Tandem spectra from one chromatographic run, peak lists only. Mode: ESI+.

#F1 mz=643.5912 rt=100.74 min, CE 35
1) 237.0621|4
2) 247.0024|2
3) 296.9962|3
4) 298.9397|2
5) 318.2955|2
6) 371.0895|3
7) 447.3618|3
8) 459.3259|4
9) 462.1196|2
10) 477.1780|2
11) 517.3377|6
12) 523.2150|5
13) 540.5367|15
14) 542.1741|2
15) 556.9086|6
16) 557.6614|3
17) 566.4285|5
18) 577.2570|7
19) 583.4816|4
20) 584.3419|12
21) 585.4479|3
22) 595.3071|4
23) 598.6885|2
24) 599.3193|2
25) 600.2401|7
26) 609.4460|4
27) 626.3210|100
28) 627.4056|18

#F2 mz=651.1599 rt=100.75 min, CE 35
1) 271.0799|100
2) 403.1408|2
3) 433.2100|5
4) 475.3289|4
5) 519.2355|67
6) 565.2000|9
7) 576.4926|1
8) 583.4955|8
9) 605.0482|1
10) 607.2784|1
11) 632.6996|14
12) 633.7451|8

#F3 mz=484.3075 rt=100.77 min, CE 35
1) 191.1001|14
2) 268.1478|19
3) 303.2526|24
4) 314.2319|34
5) 340.0761|12
6) 362.4252|19
7) 371.3639|37
8) 387.3607|63
9) 407.4536|21
10) 413.8695|29
11) 415.3970|22
12) 424.3578|55
13) 430.8283|15
14) 437.9531|11
15) 439.4846|21
16) 441.9926|27
17) 442.8606|22
18) 452.4806|20
19) 453.9134|14
20) 456.5353|32
21) 457.9406|17
22) 465.3148|95
23) 466.4041|100

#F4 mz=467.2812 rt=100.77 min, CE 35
1) 231.1248|5
2) 269.1321|5
3) 291.1729|6
4) 301.2096|4
5) 311.3320|6
6) 313.1499|6
7) 321.2963|4
8) 337.2126|6
9) 341.2478|4
10) 351.3409|4
11) 353.2354|64
12) 367.3843|5
13) 369.1787|5
14) 397.4115|6
15) 407.3488|5
16) 409.4270|6
17) 419.2582|6
18) 420.1914|4
19) 421.3769|33
20) 423.3252|8
21) 425.3033|8
22) 431.4318|6
23) 435.3554|17
24) 436.4684|7
25) 437.4489|12
26) 439.4697|60
27) 448.3544|15
28) 449.3334|100

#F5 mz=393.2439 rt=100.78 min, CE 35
1) 128.9811|5
2) 143.0130|4
3) 155.1136|5
4) 166.0180|7
5) 169.0628|10
6) 181.0203|21
7) 195.0061|9
8) 221.0910|15
9) 225.2176|20
10) 231.0971|7
11) 233.1520|8
12) 243.1378|9
13) 263.2535|5
14) 277.1003|10
15) 278.2435|5
16) 281.1660|5
17) 291.1524|5
18) 294.1742|6
19) 295.2798|16
20) 308.2194|9
21) 309.1765|24
22) 319.2761|4
23) 323.2433|7
24) 327.2379|4
25) 361.3965|31
26) 362.3153|100
27) 363.3820|6
28) 378.2825|33

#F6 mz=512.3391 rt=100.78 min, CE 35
1) 151.0800|1
2) 160.9542|3
3) 176.0851|13
4) 177.1115|4
5) 180.9327|1
6) 207.1046|100
7) 221.0938|1
8) 277.1664|2
9) 327.0512|1
10) 345.3008|1
11) 362.3965|8
12) 378.1496|1
13) 393.3963|6
14) 434.4128|3
15) 435.3613|2
16) 444.3857|2
17) 449.3561|9
18) 463.5037|2
19) 465.4344|1
20) 467.3273|3
21) 476.5038|3
22) 477.4241|2
23) 478.2175|1
24) 484.5890|1
25) 493.5413|10
26) 494.4370|17
27) 495.3393|2
28) 498.5530|1

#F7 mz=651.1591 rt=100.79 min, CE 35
1) 271.0399|100
2) 313.1350|1
3) 403.2290|2
4) 433.2023|6
5) 475.3367|3
6) 501.1039|2
7) 519.1279|63
8) 565.1379|8
9) 583.5658|7
10) 607.2518|2
11) 619.2679|1
12) 632.6915|12
13) 633.6765|6

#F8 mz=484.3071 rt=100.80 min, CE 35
1) 176.0059|17
2) 195.2176|12
3) 207.0751|50
4) 231.8876|11
5) 268.2119|7
6) 279.0811|10
7) 280.9220|6
8) 308.9496|9
9) 311.3345|11
10) 316.0866|16
11) 361.7818|16
12) 365.3191|10
13) 371.3309|10
14) 374.2585|9
15) 393.2940|32
16) 397.4511|11
17) 399.7478|18
18) 408.6935|12
19) 410.4319|11
20) 421.2457|14
21) 434.2774|19
22) 435.3193|7
23) 438.9940|6
24) 456.4344|25
25) 457.3733|11
26) 465.4506|55
27) 466.4774|100
28) 467.2855|40

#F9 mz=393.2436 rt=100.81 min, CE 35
1) 129.0696|5
2) 141.0396|5
3) 143.0242|5
4) 155.0763|5
5) 166.0912|7
6) 168.9816|11
7) 181.0583|21
8) 195.1281|7
9) 207.1782|4
10) 221.1980|17
11) 225.1601|19
12) 231.1518|7
13) 233.2197|7
14) 243.0680|10
15) 263.1483|5
16) 277.1600|11
17) 278.2079|6
18) 281.1395|5
19) 294.1997|8
20) 295.2722|16
21) 308.2002|8
22) 309.2190|24
23) 319.3755|5
24) 323.2912|5
25) 361.2979|29
26) 362.2865|100
27) 363.3277|4
28) 378.2709|27

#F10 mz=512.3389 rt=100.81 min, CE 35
1) 161.0081|6
2) 175.1535|2
3) 176.0978|17
4) 177.0751|2
5) 190.1049|1
6) 192.0700|1
7) 207.0282|100
8) 221.0678|1
9) 362.2539|4
10) 393.4211|7
11) 435.2450|1
12) 449.4257|2
13) 466.3306|1
14) 467.4621|1
15) 493.4951|3
16) 494.3135|10

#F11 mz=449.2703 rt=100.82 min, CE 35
1) 231.0906|15
2) 233.1449|14
3) 245.1036|20
4) 269.2121|16
5) 271.1903|15
6) 281.3072|50
7) 285.1951|14
8) 295.1719|21
9) 299.1478|34
10) 309.2360|15
11) 311.2906|13
12) 323.1458|22
13) 333.2090|13
14) 335.1414|13
15) 337.2165|42
16) 349.2285|12
17) 351.3193|34
18) 365.3371|15
19) 389.3109|33
20) 393.3097|37
21) 400.4070|19
22) 407.3388|22
23) 417.2198|75
24) 418.3005|96
25) 419.4250|39
26) 421.2882|100
27) 431.3060|86
28) 434.3272|47

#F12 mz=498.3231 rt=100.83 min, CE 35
1) 160.9907|6
2) 162.0692|2
3) 163.0869|1
4) 176.0387|15
5) 177.0922|17
6) 180.9588|3
7) 207.0332|100
8) 208.1346|49
9) 216.9728|1
10) 221.2592|2
11) 223.0182|1
12) 244.1529|2
13) 264.9827|1
14) 276.9395|1
15) 309.1715|2
16) 355.2356|1
17) 362.3215|5
18) 363.3074|2
19) 365.0827|1
20) 378.3934|1
21) 379.3639|2
22) 394.3990|13
23) 453.5027|2
24) 454.4013|1
25) 467.4798|3
26) 468.4839|3
27) 480.4117|5
28) 481.2944|18

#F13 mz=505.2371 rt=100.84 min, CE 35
1) 225.1419|11
2) 253.0578|4
3) 255.2242|8
4) 287.1655|8
5) 310.0644|8
6) 313.2856|4
7) 323.0569|8
8) 328.2122|10
9) 332.1783|7
10) 370.7254|5
11) 374.2890|11
12) 376.3066|5
13) 395.1903|5
14) 399.3214|8
15) 405.4781|7
16) 409.8863|6
17) 415.4289|5
18) 431.1887|7
19) 447.2261|6
20) 449.2082|4
21) 458.4759|13
22) 459.5233|21
23) 469.4525|9
24) 471.3075|11
25) 477.5761|9
26) 478.2624|9
27) 486.4351|51
28) 487.3217|100

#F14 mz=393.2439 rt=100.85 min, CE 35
1) 129.0162|5
2) 143.0509|5
3) 155.0453|5
4) 166.0034|7
5) 169.1038|9
6) 181.0020|22
7) 195.1039|7
8) 199.1908|5
9) 221.1846|17
10) 225.1511|21
11) 230.9966|7
12) 233.1763|7
13) 243.0901|9
14) 263.2197|5
15) 269.2213|5
16) 277.1619|9
17) 278.1752|6
18) 281.1522|5
19) 294.1776|7
20) 295.1779|16
21) 308.2157|9
22) 309.2853|23
23) 319.2610|5
24) 323.2182|6
25) 361.2962|28
26) 362.3082|100
27) 363.2147|5
28) 378.2649|28

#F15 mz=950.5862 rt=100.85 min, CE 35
1) 340.8862|31
2) 373.1406|36
3) 431.2894|40
4) 515.5690|45
5) 521.4927|43
6) 557.8106|57
7) 587.7360|57
8) 602.6259|100
9) 623.5541|40
10) 683.2700|61
11) 713.4145|92
12) 752.6386|55
13) 781.8878|44
14) 783.8385|58
15) 795.8347|49
16) 797.3546|61
17) 851.6181|91
18) 890.5934|40
19) 892.0030|93
20) 896.5348|40
21) 914.8540|40
22) 931.6970|84
23) 933.0142|61

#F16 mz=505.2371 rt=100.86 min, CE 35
1) 256.3077|30
2) 278.9875|8
3) 284.3289|10
4) 285.9112|9
5) 295.2888|13
6) 308.3010|11
7) 325.2296|8
8) 326.3560|11
9) 327.9066|11
10) 352.2919|9
11) 357.2722|6
12) 360.7782|10
13) 377.0121|10
14) 378.2469|19
15) 421.0323|21
16) 426.1883|14
17) 431.1546|16
18) 442.2030|7
19) 446.0166|57
20) 447.4048|22
21) 457.1255|9
22) 463.3060|11
23) 477.4782|31
24) 478.2857|14
25) 487.6595|100
26) 488.5819|44
27) 489.2315|26
28) 490.1693|13

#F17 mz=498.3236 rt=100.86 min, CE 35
1) 144.9960|2
2) 161.0583|5
3) 162.1290|3
4) 174.9876|5
5) 176.0634|19
6) 177.0587|11
7) 180.0429|2
8) 191.0969|1
9) 201.8294|1
10) 207.0369|100
11) 208.1019|64
12) 221.1071|1
13) 232.9935|1
14) 251.1568|1
15) 264.1458|1
16) 332.3884|1
17) 363.3456|6
18) 393.3646|3
19) 394.3918|10
20) 399.4218|1
21) 453.2859|3
22) 467.2573|2
23) 481.2639|24

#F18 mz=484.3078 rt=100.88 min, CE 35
1) 201.1580|4
2) 204.1548|7
3) 207.0619|11
4) 208.0780|7
5) 267.2105|9
6) 273.2772|4
7) 277.1095|5
8) 295.9158|8
9) 301.3500|4
10) 307.2139|6
11) 340.1603|4
12) 359.1323|8
13) 366.2891|5
14) 369.3072|8
15) 371.3295|4
16) 378.9627|14
17) 381.2237|6
18) 387.6522|5
19) 394.4091|5
20) 401.3234|7
21) 425.2970|4
22) 435.1122|5
23) 439.4151|27
24) 443.5380|14
25) 456.0839|11
26) 457.5313|25
27) 467.3391|100
28) 470.3431|4

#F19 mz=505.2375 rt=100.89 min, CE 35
1) 175.0535|6
2) 181.1245|6
3) 190.1025|6
4) 207.2186|7
5) 211.1428|9
6) 225.1947|6
7) 227.8448|7
8) 321.9763|6
9) 340.3167|6
10) 341.2613|5
11) 345.4008|6
12) 350.2167|6
13) 362.4460|6
14) 374.1606|12
15) 376.2780|13
16) 378.1783|7
17) 393.3202|9
18) 403.4281|5
19) 421.3525|6
20) 422.5131|7
21) 429.0988|6
22) 434.3875|6
23) 445.5238|9
24) 450.7743|9
25) 459.3647|6
26) 468.9814|9
27) 476.5712|12
28) 487.4846|100

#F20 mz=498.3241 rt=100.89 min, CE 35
1) 160.9977|6
2) 169.0751|1
3) 175.0911|3
4) 176.0828|16
5) 177.0831|3
6) 207.1203|100
7) 221.1570|2
8) 225.1821|1
9) 231.1025|1
10) 264.2061|1
11) 278.0982|1
12) 303.2992|1
13) 362.3135|5
14) 393.3609|11
15) 435.3736|1
16) 467.4232|2
17) 479.7429|6
18) 480.3559|11

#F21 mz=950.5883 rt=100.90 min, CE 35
1) 378.4564|54
2) 493.2918|45
3) 497.6886|41
4) 579.4472|81
5) 699.2558|50
6) 706.1907|55
7) 717.7066|34
8) 730.0854|89
9) 781.8245|50
10) 783.6850|32
11) 798.4921|68
12) 801.2938|37
13) 815.7567|41
14) 869.6080|100
15) 877.1045|81
16) 890.0820|46
17) 894.7206|76
18) 914.4039|37
19) 917.9959|41
20) 931.6666|28
21) 932.7458|45
22) 933.9910|50
23) 934.9626|72

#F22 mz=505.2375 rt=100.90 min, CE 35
1) 152.9727|8
2) 174.1415|7
3) 177.1449|7
4) 189.9829|7
5) 248.0746|7
6) 256.3017|25
7) 256.9380|7
8) 277.3310|11
9) 293.2786|7
10) 303.1841|7
11) 327.1427|8
12) 350.2896|8
13) 351.3983|24
14) 360.4006|7
15) 392.3315|7
16) 407.2493|8
17) 408.4377|8
18) 417.2874|8
19) 425.7548|8
20) 434.5320|10
21) 437.3732|12
22) 459.2766|12
23) 460.3080|13
24) 475.3326|7
25) 476.4404|7
26) 487.5442|50
27) 488.5180|100
28) 489.3932|7

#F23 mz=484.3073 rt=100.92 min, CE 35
1) 196.9205|9
2) 205.2106|13
3) 207.1221|23
4) 235.2093|13
5) 261.1053|7
6) 281.2640|10
7) 285.0848|10
8) 303.2558|12
9) 313.2919|12
10) 315.3820|9
11) 319.3477|19
12) 327.2281|10
13) 341.1562|7
14) 343.3723|8
15) 355.3320|7
16) 357.1075|6
17) 367.3351|8
18) 369.0912|8
19) 370.8461|9
20) 386.3104|23
21) 397.1620|7
22) 435.3421|21
23) 439.3651|19
24) 441.3431|14
25) 449.4481|6
26) 455.4548|8
27) 457.4473|31
28) 467.3835|100

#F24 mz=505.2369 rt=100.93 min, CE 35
1) 159.1042|11
2) 181.2233|7
3) 196.9814|7
4) 232.9687|18
5) 249.0667|9
6) 261.1948|7
7) 262.3107|14
8) 303.0928|7
9) 309.0505|10
10) 319.1509|7
11) 351.1857|7
12) 360.7622|7
13) 374.2592|18
14) 376.3542|7
15) 378.6906|20
16) 379.3694|22
17) 394.2950|7
18) 423.3651|10
19) 432.3851|12
20) 435.2803|15
21) 447.5207|19
22) 458.7064|41
23) 461.5186|10
24) 475.4284|10
25) 476.3525|14
26) 477.4160|21
27) 486.3991|57
28) 487.3842|100

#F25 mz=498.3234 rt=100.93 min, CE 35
1) 160.9436|3
2) 176.0813|13
3) 177.0560|2
4) 207.0983|100
5) 221.1930|2
6) 245.0003|2
7) 362.1176|3
8) 393.3743|7
9) 466.4006|1
10) 467.3327|3
11) 479.7518|8
12) 480.4186|10

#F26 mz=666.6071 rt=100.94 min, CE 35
1) 258.0028|7
2) 318.3213|9
3) 325.2434|9
4) 336.3590|6
5) 349.1660|6
6) 385.2974|6
7) 394.3919|6
8) 398.1722|6
9) 446.5179|6
10) 461.4991|7
11) 463.8871|6
12) 465.0267|6
13) 472.3746|7
14) 479.3474|8
15) 498.5881|8
16) 522.5146|7
17) 579.4986|10
18) 585.2612|6
19) 587.3349|8
20) 599.5593|10
21) 603.4144|19
22) 605.5436|6
23) 609.3978|9
24) 610.3137|8
25) 630.3516|18
26) 639.4559|7
27) 648.3297|100
28) 649.4003|28

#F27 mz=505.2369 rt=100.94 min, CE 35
1) 190.9971|14
2) 210.2203|12
3) 219.2790|14
4) 252.0768|11
5) 256.1914|77
6) 297.1802|14
7) 307.1399|13
8) 309.7806|14
9) 319.3022|22
10) 334.4141|34
11) 359.8773|32
12) 394.3205|13
13) 395.4120|21
14) 423.9376|18
15) 430.4702|12
16) 431.3420|16
17) 435.4258|16
18) 462.5066|14
19) 471.1775|12
20) 477.2504|45
21) 479.4964|11
22) 484.2585|20
23) 487.5019|99
24) 488.3890|100
25) 489.5038|81
26) 492.3038|14
27) 496.7032|47
28) 497.6623|39

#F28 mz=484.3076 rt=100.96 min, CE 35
1) 203.1017|7
2) 230.9531|7
3) 235.0932|8
4) 263.1659|7
5) 269.1718|6
6) 272.9248|8
7) 276.2229|8
8) 291.2857|9
9) 295.3357|18
10) 317.1769|8
11) 329.3352|19
12) 343.2603|11
13) 368.8867|9
14) 383.1715|15
15) 386.4439|11
16) 387.4394|18
17) 393.1180|11
18) 399.0195|6
19) 399.8977|8
20) 407.7048|6
21) 429.3771|8
22) 439.4262|12
23) 441.2761|48
24) 442.4765|9
25) 443.3415|32
26) 457.3896|37
27) 467.4080|100
28) 468.5578|13

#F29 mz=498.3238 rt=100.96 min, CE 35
1) 151.1766|1
2) 161.0572|3
3) 175.9904|18
4) 177.2299|3
5) 205.2182|2
6) 207.0999|100
7) 225.2173|3
8) 233.2143|2
9) 235.0967|2
10) 249.1777|2
11) 284.2095|3
12) 308.3665|2
13) 339.2337|3
14) 375.3462|3
15) 385.2002|2
16) 393.3078|9
17) 403.4465|1
18) 406.2240|2
19) 417.2413|3
20) 424.2420|2
21) 432.1310|3
22) 434.4034|1
23) 435.2882|4
24) 449.3770|4
25) 466.4293|3
26) 467.2856|5
27) 480.3297|9
28) 481.3565|5

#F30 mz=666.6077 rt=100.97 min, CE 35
1) 195.1754|7
2) 238.2066|9
3) 332.2839|8
4) 354.3264|14
5) 375.3828|7
6) 403.1736|6
7) 454.1354|11
8) 460.1187|7
9) 464.3214|6
10) 466.1578|7
11) 489.6664|7
12) 495.1962|9
13) 498.3537|35
14) 522.4155|9
15) 535.4464|12
16) 548.5270|10
17) 552.9838|10
18) 579.5251|10
19) 604.4801|9
20) 617.7608|11
21) 621.2205|11
22) 631.1998|20
23) 634.3342|7
24) 635.4250|15
25) 638.5936|17
26) 647.4670|12
27) 648.5383|100
28) 649.7169|10

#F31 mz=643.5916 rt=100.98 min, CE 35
1) 265.1645|13
2) 356.2878|10
3) 372.0734|14
4) 399.3621|16
5) 439.5214|14
6) 450.5130|8
7) 460.1231|8
8) 467.5408|8
9) 474.3748|8
10) 480.3652|9
11) 483.4862|8
12) 490.4258|23
13) 499.4572|8
14) 503.7929|9
15) 504.7510|10
16) 514.9877|11
17) 518.1592|33
18) 523.2736|12
19) 527.1349|9
20) 531.4417|16
21) 542.4457|9
22) 554.3788|9
23) 583.1371|22
24) 600.5648|8
25) 612.6032|12
26) 616.4731|8
27) 625.3489|100
28) 626.3859|48

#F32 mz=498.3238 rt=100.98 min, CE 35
1) 161.0796|10
2) 176.1910|16
3) 177.1460|6
4) 178.1823|4
5) 180.1767|3
6) 207.0837|100
7) 208.1161|59
8) 217.1493|3
9) 256.8822|3
10) 297.2711|4
11) 305.2704|3
12) 310.3197|3
13) 356.3198|4
14) 363.1530|3
15) 385.0432|5
16) 387.2141|3
17) 394.3847|5
18) 399.9829|4
19) 417.3058|3
20) 421.2835|4
21) 438.6768|7
22) 449.4822|3
23) 467.5673|5
24) 468.3266|10
25) 469.9150|6
26) 471.3401|13
27) 481.4031|41
28) 483.8018|4

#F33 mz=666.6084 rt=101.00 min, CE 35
1) 277.3298|7
2) 336.2493|45
3) 433.0760|11
4) 435.2318|8
5) 461.2245|7
6) 464.4650|21
7) 498.3189|7
8) 518.4976|7
9) 535.5309|8
10) 551.6013|7
11) 554.2867|10
12) 562.8752|7
13) 565.6144|9
14) 573.0092|7
15) 582.4892|7
16) 590.6328|10
17) 605.6974|7
18) 607.7692|12
19) 608.8448|7
20) 612.7785|8
21) 617.3094|11
22) 620.8329|8
23) 622.5526|19
24) 625.1662|7
25) 631.4327|16
26) 648.4170|100
27) 649.5622|33
28) 652.4384|10

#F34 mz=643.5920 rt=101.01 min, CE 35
1) 335.4061|18
2) 370.9103|20
3) 372.3884|5
4) 415.1880|9
5) 417.7866|6
6) 429.3380|7
7) 441.4514|5
8) 445.4832|6
9) 473.4584|8
10) 485.7683|12
11) 492.2724|7
12) 511.3509|6
13) 513.2237|6
14) 518.3602|10
15) 529.2374|8
16) 531.6700|7
17) 543.3976|12
18) 545.1721|6
19) 555.6827|11
20) 583.3361|14
21) 593.2867|7
22) 597.6902|6
23) 602.0223|7
24) 607.7397|17
25) 615.5507|10
26) 624.7639|18
27) 625.6021|100
28) 626.6197|27

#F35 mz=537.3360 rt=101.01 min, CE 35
1) 157.0198|17
2) 191.1588|12
3) 268.0586|21
4) 269.3138|12
5) 343.2047|17
6) 347.2913|12
7) 389.2010|21
8) 411.0449|18
9) 421.2384|14
10) 423.4913|31
11) 449.2751|9
12) 478.2100|19
13) 479.4004|14
14) 509.1043|7
15) 518.3774|42
16) 519.4339|100
17) 520.2170|11
18) 521.2396|28

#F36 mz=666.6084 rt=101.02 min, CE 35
1) 267.1138|7
2) 287.2436|13
3) 304.0377|8
4) 337.3434|27
5) 362.3271|7
6) 389.3635|23
7) 399.1774|8
8) 404.3480|6
9) 405.4915|12
10) 421.9474|5
11) 431.3667|8
12) 462.5565|5
13) 465.4000|18
14) 535.3047|13
15) 553.4233|12
16) 565.5316|14
17) 583.4709|5
18) 595.5512|8
19) 603.4795|5
20) 605.8533|6
21) 607.8968|13
22) 609.3430|7
23) 624.6136|9
24) 631.1539|6
25) 631.7657|11
26) 635.2868|8
27) 648.9599|39
28) 649.6566|100

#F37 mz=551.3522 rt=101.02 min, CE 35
1) 261.1887|3
2) 273.0004|3
3) 276.8944|3
4) 307.2060|3
5) 323.1417|3
6) 339.3899|3
7) 380.3837|4
8) 389.3732|3
9) 389.9780|3
10) 393.2339|5
11) 420.8003|3
12) 427.3569|3
13) 436.3741|4
14) 451.3475|3
15) 465.4229|6
16) 477.2893|6
17) 479.2957|45
18) 480.3310|6
19) 492.5751|3
20) 495.3752|26
21) 504.5558|4
22) 505.1815|6
23) 507.6721|8
24) 515.2572|11
25) 517.7598|5
26) 523.4479|6
27) 532.3785|45
28) 533.3727|100

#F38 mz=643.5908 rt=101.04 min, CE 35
1) 271.2139|11
2) 283.0191|11
3) 309.3739|20
4) 354.1869|13
5) 356.1783|13
6) 371.2407|11
7) 372.1701|16
8) 374.7748|18
9) 391.3668|25
10) 399.2737|14
11) 454.9901|12
12) 503.7338|14
13) 515.3419|18
14) 518.0110|18
15) 534.1651|12
16) 545.7579|19
17) 548.2683|13
18) 551.5328|16
19) 565.2670|13
20) 567.1297|13
21) 587.4297|13
22) 597.8906|28
23) 607.4592|19
24) 615.7881|13
25) 622.2725|18
26) 623.7238|18
27) 625.2878|90
28) 625.9136|100

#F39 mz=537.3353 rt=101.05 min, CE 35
1) 181.0215|25
2) 253.1292|21
3) 257.1402|31
4) 282.3404|87
5) 298.3574|15
6) 312.3286|51
7) 345.0308|25
8) 368.1957|29
9) 407.3865|23
10) 425.3672|19
11) 431.3853|21
12) 453.5403|19
13) 473.2820|13
14) 477.5368|40
15) 499.4803|23
16) 505.0974|34
17) 507.4935|27
18) 509.4005|78
19) 518.5273|100
20) 519.4532|94
21) 523.7641|25

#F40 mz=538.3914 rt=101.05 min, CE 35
1) 282.2988|100
2) 298.9682|41
3) 304.0778|14
4) 325.7936|22
5) 344.1835|8
6) 350.2231|9
7) 356.9465|13
8) 397.1006|11
9) 408.4076|7
10) 409.1206|8
11) 421.3528|9
12) 471.4426|19
13) 480.7461|18
14) 489.4870|9
15) 494.6042|30
16) 503.1699|7
17) 520.2933|52
18) 521.3630|17
19) 528.6497|12
20) 529.5436|41
21) 530.1651|20

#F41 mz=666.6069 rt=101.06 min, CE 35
1) 224.8126|18
2) 259.3053|8
3) 289.2444|4
4) 336.2953|7
5) 384.4370|4
6) 405.2108|13
7) 413.2936|7
8) 435.1583|5
9) 441.2840|7
10) 489.3935|4
11) 498.4854|7
12) 505.4666|6
13) 523.2106|4
14) 535.3296|4
15) 551.6096|5
16) 553.5568|7
17) 565.3408|5
18) 582.4050|7
19) 593.6772|6
20) 607.4813|12
21) 617.5673|5
22) 618.3377|6
23) 621.4531|8
24) 635.7585|12
25) 639.5546|5
26) 648.6961|13
27) 649.5356|100
28) 650.7502|8

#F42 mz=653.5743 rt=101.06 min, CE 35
1) 201.1230|21
2) 204.9342|11
3) 215.1122|12
4) 219.0688|10
5) 265.2770|7
6) 271.1126|38
7) 272.1727|31
8) 273.2808|9
9) 301.3776|6
10) 333.2549|6
11) 336.8698|6
12) 371.3433|8
13) 373.2812|14
14) 383.2398|100
15) 383.8792|6
16) 389.3195|26
17) 401.3101|42
18) 407.1850|8
19) 425.3567|7
20) 443.4212|17
21) 519.2058|13
22) 520.2701|12
23) 521.1364|40
24) 593.3735|11
25) 608.8677|5
26) 621.4022|10
27) 634.9603|66
28) 635.6932|85

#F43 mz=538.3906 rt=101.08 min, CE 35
1) 176.9637|5
2) 210.2616|2
3) 254.8755|3
4) 281.3423|100
5) 288.2010|4
6) 299.2705|27
7) 308.3167|2
8) 311.8087|3
9) 352.2075|3
10) 401.1575|2
11) 440.5305|2
12) 442.3272|6
13) 444.6902|7
14) 469.1820|4
15) 471.0885|6
16) 480.3057|5
17) 492.1031|5
18) 495.9330|3
19) 497.4170|8
20) 501.5965|3
21) 503.5324|2
22) 505.6976|4
23) 507.2752|3
24) 510.1375|3
25) 520.0737|44
26) 520.8243|8
27) 528.8642|3

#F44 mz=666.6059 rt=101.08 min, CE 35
1) 264.9706|8
2) 312.0031|5
3) 337.2226|11
4) 371.3076|17
5) 381.3987|6
6) 389.3104|8
7) 405.2764|14
8) 415.6544|9
9) 478.1919|7
10) 497.6901|8
11) 499.0863|9
12) 509.6890|7
13) 530.4817|5
14) 535.3100|9
15) 545.6537|5
16) 561.5975|6
17) 579.7291|5
18) 582.8165|14
19) 597.3818|14
20) 605.6071|11
21) 607.3868|11
22) 618.5588|7
23) 631.5522|8
24) 633.5231|11
25) 635.6549|17
26) 645.8096|7
27) 648.4828|8
28) 649.5289|100

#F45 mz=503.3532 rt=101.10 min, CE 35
1) 179.1462|10
2) 193.0714|13
3) 207.1870|13
4) 209.0415|11
5) 219.0405|10
6) 221.2159|18
7) 231.1561|14
8) 233.1563|16
9) 245.1681|10
10) 249.2172|12
11) 273.2768|12
12) 275.1253|13
13) 285.2140|11
14) 295.1665|12
15) 305.3498|13
16) 319.2550|15
17) 323.2340|10
18) 331.3398|10
19) 349.2708|67
20) 375.4029|15
21) 377.3655|19
22) 391.4259|10
23) 401.4043|26
24) 441.3996|13
25) 459.4242|88
26) 475.4822|24
27) 484.8251|11
28) 485.4908|100

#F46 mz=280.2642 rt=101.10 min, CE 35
1) 94.9876|2
2) 108.9804|2
3) 114.0029|2
4) 121.0221|2
5) 123.0674|2
6) 128.0521|2
7) 135.0958|3
8) 137.0744|2
9) 142.0903|2
10) 147.0305|2
11) 149.0955|3
12) 151.1419|3
13) 156.0268|3
14) 161.0837|3
15) 163.1470|3
16) 165.1111|4
17) 170.1154|3
18) 175.0881|4
19) 177.1038|1
20) 179.0551|3
21) 184.1680|3
22) 189.1615|2
23) 196.2369|1
24) 198.1934|2
25) 221.1182|2
26) 224.2022|2
27) 245.2217|55
28) 263.1494|100

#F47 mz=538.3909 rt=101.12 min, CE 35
1) 216.8645|4
2) 262.2801|3
3) 268.2636|7
4) 281.3126|100
5) 282.2949|51
6) 283.2802|5
7) 284.3346|9
8) 299.3746|19
9) 303.2608|3
10) 329.6922|6
11) 331.3881|6
12) 355.9890|9
13) 364.4457|3
14) 368.3570|4
15) 373.2595|4
16) 381.9415|4
17) 391.3993|4
18) 436.4968|6
19) 457.4124|4
20) 465.2123|3
21) 492.3918|7
22) 494.3954|3
23) 502.4706|4
24) 503.3431|5
25) 507.4509|20
26) 520.4364|37
27) 521.2747|4
28) 529.4689|5

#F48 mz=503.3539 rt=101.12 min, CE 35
1) 164.9855|11
2) 207.1496|10
3) 221.0697|11
4) 230.9651|12
5) 233.1444|16
6) 245.1392|14
7) 259.1997|12
8) 261.1533|12
9) 293.1409|9
10) 295.1376|17
11) 305.1457|9
12) 327.3258|9
13) 331.2932|9
14) 335.2430|9
15) 345.2825|13
16) 349.3550|70
17) 357.1113|11
18) 361.3378|12
19) 375.3800|18
20) 377.2939|24
21) 401.3357|39
22) 405.4135|11
23) 441.4829|16
24) 457.3728|17
25) 459.5174|59
26) 467.3300|11
27) 475.3651|27
28) 485.4942|100

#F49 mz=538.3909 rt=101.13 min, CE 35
1) 184.0348|7
2) 191.0199|16
3) 203.2543|7
4) 245.0998|10
5) 281.3069|58
6) 283.2801|4
7) 293.2435|10
8) 300.0806|21
9) 328.3306|7
10) 375.6725|6
11) 385.3033|5
12) 405.3663|6
13) 412.4754|5
14) 425.3065|7
15) 437.5272|6
16) 444.7111|5
17) 451.4785|7
18) 476.5758|7
19) 479.0972|6
20) 481.2787|6
21) 493.3351|12
22) 495.0994|6
23) 504.2166|30
24) 504.9075|7
25) 507.6900|12
26) 511.5422|10
27) 520.7993|53
28) 521.5490|100

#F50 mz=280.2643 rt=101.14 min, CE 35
1) 95.0202|2
2) 109.0019|1
3) 121.0396|2
4) 123.0373|1
5) 127.9848|2
6) 135.0638|3
7) 142.1099|2
8) 147.0938|2
9) 149.0743|3
10) 151.0889|2
11) 153.0040|2
12) 156.0741|3
13) 161.1686|2
14) 163.0811|3
15) 165.1261|4
16) 170.0957|2
17) 175.1347|3
18) 179.0881|4
19) 182.2213|1
20) 184.1574|3
21) 189.2078|3
22) 196.0891|1
23) 198.1922|3
24) 210.1376|2
25) 221.2609|3
26) 224.1344|1
27) 245.1993|51
28) 263.1964|100

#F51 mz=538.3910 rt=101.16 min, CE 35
1) 179.9603|6
2) 243.0324|9
3) 298.8879|36
4) 309.1301|8
5) 355.3679|12
6) 367.3053|12
7) 373.1321|8
8) 383.3734|8
9) 422.5069|10
10) 430.1685|9
11) 453.3414|9
12) 478.6516|10
13) 482.4938|12
14) 493.2083|25
15) 494.2255|10
16) 495.6878|20
17) 503.2448|49
18) 510.3146|10
19) 519.4864|14
20) 520.6108|100
21) 521.3647|17

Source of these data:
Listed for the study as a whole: Petroselinum crispum, blank sample
Acquired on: LTQ-FT (Thermo Fisher Scientific)
Run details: treatment: cultivation shelf grown, 15N labeled; tissue: root; organism: Petroselinum crispum; cultivar: Paramount
Title: LC-MS analysis of parsley
Repository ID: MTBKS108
